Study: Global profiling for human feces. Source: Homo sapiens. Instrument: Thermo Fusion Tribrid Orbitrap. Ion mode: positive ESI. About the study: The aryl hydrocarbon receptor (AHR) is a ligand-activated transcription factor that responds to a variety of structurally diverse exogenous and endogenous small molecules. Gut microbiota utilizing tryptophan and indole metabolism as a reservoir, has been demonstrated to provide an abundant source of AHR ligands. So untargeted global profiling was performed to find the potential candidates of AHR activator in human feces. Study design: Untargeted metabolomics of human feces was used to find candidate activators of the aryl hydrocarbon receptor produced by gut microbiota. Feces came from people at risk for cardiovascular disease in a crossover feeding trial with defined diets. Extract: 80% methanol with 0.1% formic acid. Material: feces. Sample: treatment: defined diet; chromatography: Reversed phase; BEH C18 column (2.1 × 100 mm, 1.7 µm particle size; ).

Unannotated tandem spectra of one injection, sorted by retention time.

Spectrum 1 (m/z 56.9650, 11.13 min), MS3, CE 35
strong (>30%): 56.9657 52.7935

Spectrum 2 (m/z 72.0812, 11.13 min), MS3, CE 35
strong (>30%): 69.5150

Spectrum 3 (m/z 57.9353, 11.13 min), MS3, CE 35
strong (>30%): 55.0106

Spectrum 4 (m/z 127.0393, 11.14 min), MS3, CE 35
strong (>30%): 127.0388
medium (5-30%): 117.2564 70.2107

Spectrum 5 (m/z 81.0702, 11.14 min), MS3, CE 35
strong (>30%): 79.0548 78.7453 75.9368 73.3778 72.4481 71.0386 66.8948 61.1623 59.6254 58.9076 56.8464 55.9790 55.5221 55.4190 55.4007 54.0983 53.6982 53.0391 52.8280 51.1577 50.4415

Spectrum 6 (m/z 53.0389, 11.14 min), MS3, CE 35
strong (>30%): 51.0232

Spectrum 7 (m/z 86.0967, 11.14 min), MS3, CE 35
strong (>30%): 86.0967
medium (5-30%): 63.7948 63.3529 54.5354

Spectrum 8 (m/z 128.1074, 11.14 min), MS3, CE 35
strong (>30%): 119.5904 116.5074 116.4595 116.1009 113.0910 104.8826 101.8649 95.2058 90.4772 84.6090 81.9926 80.9050 78.8341 78.6165 77.8741 68.6491 63.3553 62.6068 55.0851 52.0516

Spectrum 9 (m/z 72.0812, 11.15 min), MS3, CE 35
strong (>30%): 67.7507 66.1900 65.8439 65.4190 65.0495 65.0411 64.6965 64.6687 64.0032 62.5869 59.4961 59.3981 58.2322 56.8753 56.8330 56.8026 55.3929 50.9120

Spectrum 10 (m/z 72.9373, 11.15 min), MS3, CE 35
strong (>30%): 72.9372 62.3820 55.9346 55.2127

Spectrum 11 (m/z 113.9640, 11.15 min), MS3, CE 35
strong (>30%): 93.4236 72.9379 52.8959

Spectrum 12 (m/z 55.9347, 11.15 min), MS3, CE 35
strong (>30%): 53.8849 53.8792 52.8494
